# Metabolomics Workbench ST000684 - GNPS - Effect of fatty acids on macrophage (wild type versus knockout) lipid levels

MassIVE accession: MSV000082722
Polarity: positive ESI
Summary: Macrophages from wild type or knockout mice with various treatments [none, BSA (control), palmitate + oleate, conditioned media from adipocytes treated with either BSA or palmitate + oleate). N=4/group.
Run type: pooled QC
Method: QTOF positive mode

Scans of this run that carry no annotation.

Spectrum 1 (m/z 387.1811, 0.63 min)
83.050;0.02, 93.071;0.02,
105.070;0.66, 119.049;0.02,
121.065;0.12, 129.054;0.02,
133.064;0.03, 147.064;0.03,
175.015;0.39, 201.126;0.02,
219.136;0.02, 227.046;0.03,
231.078;0.07, 267.123;0.06,
275.067;0.12, 281.102;0.03,
331.130;1.00

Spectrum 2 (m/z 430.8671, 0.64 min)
105.071;0.03, 119.085;0.05,
133.064;1.00, 135.080;0.02,
151.074;0.04, 279.122;0.18,
297.132;0.90, 413.194;0.03,
414.199;0.08, 415.211;0.12

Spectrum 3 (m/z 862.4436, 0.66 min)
119.085;0.09, 133.065;0.02,
135.080;0.03, 279.122;0.03,
281.139;0.06, 297.133;0.17,
415.211;1.00, 431.205;0.22,
432.238;0.51, 448.235;0.14,
862.432;0.35

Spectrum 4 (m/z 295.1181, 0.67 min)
77.041;0.03, 81.073;0.03,
91.053;0.03, 97.030;0.05,
105.072;0.11, 127.040;0.03,
133.064;1.00, 133.102;0.02,
145.049;0.03, 149.023;0.06,
151.078;0.08, 161.096;0.04,
162.097;0.06, 204.114;0.02,
231.205;0.02, 239.123;0.02,
249.219;0.07, 259.204;0.03,
277.107;0.07, 277.216;0.25,
278.184;0.07, 295.118;0.59

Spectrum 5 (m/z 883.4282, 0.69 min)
437.192;0.85, 453.168;0.04,
469.218;1.00, 883.418;0.68

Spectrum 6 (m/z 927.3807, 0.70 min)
453.156;0.09, 513.178;1.00,
867.359;0.32, 927.381;0.54

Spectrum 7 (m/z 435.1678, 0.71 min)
117.010;0.03, 119.086;0.25,
120.089;0.21, 121.092;0.06,
135.080;0.09, 136.084;0.08,
137.086;0.04, 165.030;0.05,
183.041;0.09, 229.002;0.23,
283.144;0.04, 284.147;0.04,
379.109;0.05, 400.206;0.03,
417.219;0.06, 418.220;1.00,
435.170;0.44

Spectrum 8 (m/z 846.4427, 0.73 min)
119.086;0.12, 135.081;0.04,
281.138;0.10, 295.118;0.03,
397.201;0.03, 415.211;1.00,
432.238;0.38, 846.443;0.16

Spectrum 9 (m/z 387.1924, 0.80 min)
83.050;0.03, 175.015;0.34,
227.046;0.03, 231.078;0.05,
275.068;0.08, 313.121;0.06,
314.124;0.21, 331.130;0.91,
370.184;0.35, 387.194;1.00

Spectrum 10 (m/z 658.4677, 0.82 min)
119.085;0.03, 230.247;1.00,
244.263;0.09, 290.268;0.12,
415.212;0.19, 432.244;0.04,
658.467;0.71

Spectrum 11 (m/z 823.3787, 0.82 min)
409.173;0.23, 437.193;1.00,
438.195;0.03, 823.379;0.55

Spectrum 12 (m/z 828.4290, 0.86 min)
119.086;0.13, 263.128;0.15,
397.202;0.80, 414.226;1.00,
415.213;0.21, 432.237;0.10,
437.189;0.04, 438.189;0.04,
460.275;0.03, 828.431;0.34

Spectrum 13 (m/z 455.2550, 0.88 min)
59.063;0.21, 455.254;1.00

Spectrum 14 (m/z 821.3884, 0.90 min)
407.182;0.86, 437.193;1.00,
479.237;0.02, 821.387;0.51

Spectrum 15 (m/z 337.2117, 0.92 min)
59.063;0.77, 133.063;0.07,
145.094;0.02, 157.098;0.02,
159.113;0.07, 187.108;0.04,
216.944;0.03, 279.085;0.07,
302.226;0.02, 319.222;0.02,
319.256;0.04, 320.156;0.02,
320.191;0.02, 337.215;1.00

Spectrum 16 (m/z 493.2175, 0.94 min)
59.063;0.05, 88.116;0.04,
89.120;0.02, 97.077;0.08,
165.026;0.04, 175.016;0.06,
184.073;0.04, 252.052;0.02,
275.059;0.04, 308.109;0.05,
313.121;0.02, 321.016;0.02,
321.036;0.02, 331.134;0.21,
335.118;0.05, 339.046;0.03,
364.174;0.02, 369.183;0.02,
377.093;0.06, 387.191;0.11,
395.099;0.31, 420.244;0.05,
433.157;0.14, 437.151;0.07,
451.164;0.53, 476.252;0.04,
476.303;0.13, 493.219;1.00

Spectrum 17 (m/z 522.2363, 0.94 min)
244.264;0.03, 260.992;0.04,
337.027;0.09, 393.087;0.36,
437.191;0.03, 449.147;1.00,
466.178;0.02, 505.218;0.15,
522.241;0.23

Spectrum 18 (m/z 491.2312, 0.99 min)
59.062;0.11, 119.090;0.01,
190.963;0.01, 283.099;0.02,
323.101;0.02, 359.195;0.01,
371.154;0.01, 379.142;0.03,
396.178;0.01, 409.170;0.01,
409.339;0.01, 429.176;0.01,
430.912;0.01, 430.949;0.01,
431.218;0.01, 431.236;0.04,
432.224;0.03, 433.202;0.01,
435.212;0.02, 435.233;0.01,
446.910;0.03, 449.234;0.01,
456.241;0.05, 473.332;0.01,
474.234;0.01, 474.265;0.02,
478.227;0.01, 491.233;1.00

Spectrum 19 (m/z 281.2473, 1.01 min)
55.056;0.03, 57.073;0.05,
69.071;0.02, 81.070;0.06,
93.034;0.02, 97.102;0.02,
105.072;0.03, 107.087;0.03,
121.029;0.03, 121.104;0.03,
122.032;0.07, 123.035;0.05,
123.114;0.03, 133.065;0.11,
147.119;0.03, 149.023;0.64,
150.027;0.94, 151.029;1.00,
151.150;0.02, 198.126;0.03,
205.088;0.05, 206.090;0.14,
207.091;0.24, 207.171;0.02,
245.224;0.05, 263.231;0.04,
263.242;0.04, 281.250;0.31

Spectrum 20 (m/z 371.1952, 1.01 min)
59.062;0.74, 109.100;0.03,
119.086;0.04, 133.061;0.03,
133.069;0.03, 135.079;0.05,
143.082;0.02, 145.099;0.07,
157.103;0.11, 159.120;0.02,
175.013;0.09, 185.133;0.19,
203.145;0.05, 221.118;0.02,
221.157;0.07, 242.248;0.07,
259.071;0.03, 262.258;0.02,
268.260;0.14, 268.272;0.10,
274.268;0.06, 275.273;0.12,
315.134;0.18, 353.218;0.07,
353.273;0.09, 354.167;0.02,
354.351;0.03, 371.199;1.00

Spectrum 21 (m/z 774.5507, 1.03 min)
256.264;0.02, 274.273;0.15,
318.301;1.00, 774.555;0.18

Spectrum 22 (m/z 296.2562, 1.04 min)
121.027;0.03, 149.023;0.89,
205.085;0.14, 279.159;0.20,
296.256;1.00

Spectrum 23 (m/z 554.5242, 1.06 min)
195.041;0.05, 211.198;0.03,
256.262;0.02, 274.275;0.19,
275.276;0.15, 276.281;0.11,
281.263;0.22, 313.123;0.05,
369.059;0.02, 369.183;0.03,
425.112;0.45, 481.174;1.00,
495.158;0.02, 537.231;0.06,
554.530;0.82

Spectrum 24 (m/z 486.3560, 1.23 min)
59.062;0.02, 71.060;0.01,
88.112;0.29, 119.087;0.01,
133.064;0.01, 133.079;0.01,
145.101;0.01, 173.127;0.01,
223.151;0.01, 240.227;0.01,
299.150;0.01, 311.248;0.01,
319.151;0.01, 319.205;0.01,
383.289;0.01, 387.290;0.01,
399.227;0.01, 399.235;0.01,
399.252;0.03, 419.319;0.01,
433.370;0.01, 451.334;0.02,
451.351;0.01, 451.373;0.01,
469.253;0.07, 469.323;0.01,
469.350;0.01, 486.356;1.00

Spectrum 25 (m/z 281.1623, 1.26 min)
121.027;0.05, 122.031;0.04,
123.032;0.04, 127.086;0.02,
149.023;0.61, 150.025;0.92,
151.029;1.00, 205.084;0.05,
206.092;0.10, 207.090;0.21,
239.148;0.03, 248.988;0.03,
263.240;0.05, 281.164;0.31

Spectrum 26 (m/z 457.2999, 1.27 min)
59.062;0.31, 69.047;0.02,
88.114;0.03, 119.084;0.08,
133.065;0.05, 133.104;0.03,
135.081;0.08, 159.113;0.08,
161.132;0.36, 180.984;0.05,
198.998;0.06, 305.173;0.06,
319.190;0.03, 329.245;0.01,
337.195;0.08, 337.207;0.10,
339.203;0.06, 353.119;0.02,
374.929;0.06, 397.224;0.02,
397.252;0.02, 397.292;0.06,
398.202;0.21, 408.264;0.05,
439.317;0.10, 440.273;0.02,
440.381;0.03, 457.299;1.00

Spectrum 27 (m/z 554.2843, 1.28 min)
133.085;0.03, 211.204;0.03,
354.277;0.04, 371.223;0.03,
411.960;0.03, 413.267;1.00,
537.332;0.02, 537.388;0.04,
554.287;1.00

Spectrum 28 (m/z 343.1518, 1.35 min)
59.065;0.03, 77.041;0.03,
105.035;0.10, 123.117;0.04,
128.951;0.04, 133.104;0.07,
163.075;0.40, 174.991;0.03,
177.030;0.03, 219.080;0.05,
241.987;0.04, 256.265;0.21,
259.175;0.05, 283.256;0.04,
293.254;0.05, 301.139;0.18,
301.160;0.09, 302.145;1.00,
307.236;0.04, 307.267;0.07,
308.267;0.22, 325.236;0.08,
325.268;0.16, 325.285;0.04,
325.316;0.06, 326.252;0.04,
326.280;0.11, 326.311;0.06

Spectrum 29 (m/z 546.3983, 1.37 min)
89.061;0.02, 121.065;0.01,
124.998;0.02, 133.086;0.03,
165.092;0.03, 167.106;0.01,
177.112;0.03, 184.073;0.37,
185.078;0.01, 185.988;0.01,
209.113;0.02, 221.134;0.02,
247.204;0.04, 273.218;0.01,
291.232;0.08, 315.176;0.02,
335.256;0.02, 335.271;0.02,
403.231;0.08, 407.181;0.02,
485.201;0.02, 485.345;0.01,
528.350;0.04, 529.255;0.04,
529.331;0.02, 529.375;0.30,
529.407;0.03, 546.398;1.00

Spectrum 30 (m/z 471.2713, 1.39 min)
59.063;0.40, 59.071;0.06,
88.116;0.11, 113.058;0.30,
114.063;0.05, 119.083;1.00,
135.085;0.09, 179.043;0.07,
225.160;0.11, 301.141;0.13,
304.943;0.13, 307.149;0.36,
349.164;0.19, 383.230;0.05,
415.219;0.31, 436.201;0.32,
439.308;0.16, 454.348;0.22,
454.401;0.16

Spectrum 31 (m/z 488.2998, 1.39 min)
59.062;0.02, 119.085;0.38,
129.057;0.03, 133.065;0.06,
135.078;0.16, 231.099;0.03,
249.110;0.07, 267.166;0.04,
281.137;0.13, 295.118;0.06,
347.251;0.02, 391.340;0.13,
397.211;0.04, 408.374;0.08,
411.177;0.03, 415.210;0.80,
429.256;0.03, 439.317;0.04,
453.309;0.04, 453.362;0.03,
471.278;1.00, 488.304;0.75

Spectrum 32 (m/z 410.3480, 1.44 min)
57.071;0.02, 59.067;0.03,
85.101;0.02, 89.059;0.12,
132.137;0.05, 133.084;0.16,
149.016;0.05, 150.026;0.02,
151.103;0.03, 177.111;0.04,
195.122;0.03, 199.200;0.02,
209.031;0.05, 239.148;0.60,
267.160;0.04, 268.164;0.13,
307.164;0.02, 309.160;0.03,
309.193;0.03, 347.298;0.05,
349.165;0.06, 350.172;0.23,
369.164;0.02, 375.290;0.02,
393.217;0.07, 393.318;0.87,
410.348;1.00

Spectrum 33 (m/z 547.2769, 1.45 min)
59.062;0.06, 86.100;0.03,
113.095;0.02, 119.085;0.09,
125.002;0.03, 133.085;0.03,
184.075;0.23, 185.074;0.05,
247.205;0.03, 248.212;0.02,
279.112;0.03, 291.239;0.02,
292.238;0.04, 383.140;0.10,
383.160;0.04, 403.236;0.02,
404.243;0.04, 425.163;0.04,
427.166;0.03, 487.201;0.04,
488.262;0.05, 512.371;0.05,
529.327;0.02, 529.364;0.02,
530.264;0.02, 530.287;0.04,
530.372;0.39, 547.276;1.00

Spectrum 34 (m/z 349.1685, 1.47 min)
71.062;0.06, 113.068;0.02,
114.063;0.02, 139.073;0.03,
149.023;0.04, 161.064;0.02,
195.112;0.02, 223.114;0.02,
266.103;0.03, 266.172;0.03,
266.194;0.02, 267.160;0.77,
296.908;0.03, 296.922;0.03,
308.191;0.15, 314.281;0.06,
314.925;0.12, 331.241;0.03,
331.953;0.09, 332.272;0.09,
349.168;1.00

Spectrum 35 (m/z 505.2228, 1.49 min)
59.064;0.16, 91.053;0.01,
136.931;0.01, 252.137;0.01,
283.111;0.02, 363.284;0.02,
364.278;0.10, 364.298;0.16,
385.137;0.03, 385.160;0.02,
391.359;0.04, 408.366;0.03,
425.155;0.01, 449.232;0.01,
470.353;0.02, 487.344;0.02,
488.293;0.02, 488.316;0.01,
505.222;1.00

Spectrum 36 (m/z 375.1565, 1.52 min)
59.062;0.07, 97.077;0.03,
98.977;0.02, 133.067;0.03,
141.068;0.15, 142.075;0.20,
157.100;0.36, 173.057;0.49,
175.105;0.02, 211.923;0.03,
225.083;0.28, 256.976;0.02,
265.246;0.03, 270.228;0.04,
274.164;0.02, 274.184;0.03,
276.206;0.02, 284.881;0.03,
294.195;0.02, 315.108;0.03,
326.222;0.02, 326.246;0.13,
340.246;0.05, 340.299;0.03,
357.284;0.06, 358.271;0.03,
358.288;0.02, 375.153;1.00

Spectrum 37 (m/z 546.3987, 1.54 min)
86.094;0.02, 104.106;0.02,
121.064;0.03, 124.999;0.03,
133.085;0.04, 146.984;0.03,
165.094;0.02, 177.112;0.04,
184.072;0.41, 209.112;0.04,
247.208;0.06, 291.221;0.04,
340.291;0.03, 341.303;0.04,
363.290;0.03, 403.235;0.06,
426.154;0.03, 426.176;0.03,
449.392;0.04, 486.265;0.05,
487.260;0.11, 487.293;0.02,
511.330;0.03, 511.390;0.04,
528.339;0.10, 529.364;0.38,
544.310;0.04, 546.396;1.00

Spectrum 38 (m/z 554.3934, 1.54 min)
184.071;0.13, 413.300;0.02,
478.325;0.07, 496.338;1.00,
554.392;0.19

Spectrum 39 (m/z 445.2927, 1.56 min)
59.062;0.13, 107.086;0.04,
109.105;0.06, 117.053;0.04,
135.118;0.08, 141.074;0.04,
147.119;0.08, 149.133;0.06,
159.079;0.04, 185.115;0.05,
205.195;0.12, 213.169;0.04,
215.140;0.08, 217.114;0.04,
223.054;0.28, 271.212;0.07,
279.116;0.14, 297.122;0.08,
301.214;1.00, 319.229;0.14,
325.212;0.04, 333.054;0.09,
335.180;0.12, 353.195;0.04,
389.128;0.48, 410.328;0.07,
428.300;0.06, 428.375;0.04

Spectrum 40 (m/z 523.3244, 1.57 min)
86.096;0.02, 124.999;0.04,
184.072;1.00, 185.075;0.26,
505.347;0.11

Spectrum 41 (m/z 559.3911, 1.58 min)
59.063;0.16, 88.114;0.02,
89.061;0.04, 113.059;0.02,
133.081;0.07, 134.085;0.03,
266.174;0.02, 281.301;0.07,
291.173;0.04, 292.165;0.08,
301.142;0.03, 329.201;0.03,
372.232;0.12, 373.230;0.09,
373.251;0.03, 374.231;0.18,
459.245;0.04, 485.274;0.02,
499.214;0.03, 499.344;0.04,
501.307;0.03, 518.317;0.03,
524.400;0.02, 527.423;0.05,
542.324;0.05, 542.393;0.05,
542.446;0.05, 559.394;1.00

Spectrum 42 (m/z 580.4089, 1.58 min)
119.085;0.03, 149.095;0.05,
184.072;0.36, 301.142;0.15,
302.144;0.16, 497.093;0.02,
522.354;1.00, 531.271;0.19,
580.406;0.36

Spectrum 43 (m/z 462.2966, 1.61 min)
119.091;0.03, 135.120;0.04,
149.132;0.06, 205.197;0.05,
213.161;0.03, 223.052;0.05,
271.201;0.04, 279.112;0.04,
279.122;0.03, 290.285;0.04,
301.215;1.00, 308.294;0.08,
319.229;0.16, 333.068;0.05,
335.176;0.06, 341.011;0.03,
388.265;0.03, 389.121;0.25,
427.286;0.03, 429.081;0.03,
434.158;0.03, 444.285;0.04,
444.305;0.04, 445.114;0.05,
445.189;0.81, 445.225;0.03,
445.299;0.52, 462.299;0.76

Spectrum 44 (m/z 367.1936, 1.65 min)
59.061;0.01, 88.113;0.19,
89.116;0.07, 119.019;0.01,
131.017;0.01, 149.023;0.01,
191.034;0.01, 192.043;0.01,
205.088;0.01, 224.097;0.01,
259.100;0.01, 265.148;0.01,
280.092;0.01, 283.099;0.01,
301.133;0.01, 307.267;0.01,
311.006;0.01, 322.308;0.02,
349.273;0.01, 367.194;1.00

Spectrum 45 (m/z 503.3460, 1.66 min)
59.063;0.13, 88.114;0.01,
119.083;0.03, 120.964;0.01,
164.007;0.01, 189.165;0.01,
281.136;0.01, 314.281;0.01,
339.286;0.01, 340.295;0.03,
362.271;0.02, 383.179;0.01,
399.193;0.01, 406.372;0.01,
415.205;0.02, 443.272;0.01,
444.272;0.02, 444.297;0.01,
445.226;0.01, 459.252;0.01,
460.264;0.02, 485.393;0.01,
486.303;0.02, 486.332;0.01,
486.350;0.01, 503.342;1.00

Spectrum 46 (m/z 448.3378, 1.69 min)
59.063;0.06, 89.060;0.14,
102.068;0.08, 133.085;0.18,
137.131;0.04, 177.108;0.14,
187.111;0.06, 191.175;0.05,
215.139;0.05, 221.137;0.12,
261.149;0.05, 304.233;0.04,
311.265;0.04, 340.209;0.37,
340.707;0.13, 348.720;0.46,
349.304;0.05, 395.288;0.20,
413.264;0.05, 413.297;0.32,
413.327;0.10, 430.330;0.07,
431.207;1.00, 431.289;0.16,
431.315;0.12, 439.799;0.05,
439.842;0.08, 448.341;1.00

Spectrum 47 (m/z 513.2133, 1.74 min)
133.086;0.02, 250.984;0.12,
327.205;0.04, 328.202;0.04,
457.151;1.00, 496.390;0.07,
513.211;0.57

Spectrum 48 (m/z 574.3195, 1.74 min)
119.084;0.14, 149.022;0.45,
205.085;0.31, 271.132;0.02,
279.158;1.00, 289.146;0.03,
296.183;0.04, 296.256;0.02,
421.202;0.08, 423.224;0.08,
539.272;0.03, 539.297;0.03,
557.291;0.46, 574.320;0.43

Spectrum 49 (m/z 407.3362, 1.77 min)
59.065;0.03, 85.100;0.04,
88.113;0.08, 89.058;0.29,
89.117;0.16, 129.101;0.34,
129.113;0.19, 129.132;0.07,
133.082;0.15, 133.099;0.08,
149.023;0.69, 167.034;0.14,
221.145;0.16, 224.066;0.13,
239.152;0.54, 243.179;0.03,
282.058;0.04, 301.122;0.11,
325.239;0.65, 347.191;1.00,
347.219;0.12, 347.237;0.12,
349.212;0.49, 361.191;0.13,
372.297;0.13, 389.343;0.20,
407.337;0.74

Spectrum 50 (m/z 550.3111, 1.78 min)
59.063;0.44, 60.062;0.04,
119.085;0.26, 133.062;0.06,
165.026;0.05, 183.039;0.04,
184.073;0.06, 229.004;0.16,
235.149;0.05, 237.163;0.16,
254.249;0.19, 272.258;1.00,
279.126;0.09, 297.130;0.03,
297.147;0.03, 309.133;0.12,
379.101;0.04, 399.238;0.03,
413.194;0.12, 435.168;0.53,
491.233;0.24, 494.234;0.04,
533.288;0.90, 548.565;0.03

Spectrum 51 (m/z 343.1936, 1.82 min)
163.075;0.02, 165.025;0.01,
283.263;0.11, 284.265;0.53,
302.144;0.09, 343.194;1.00
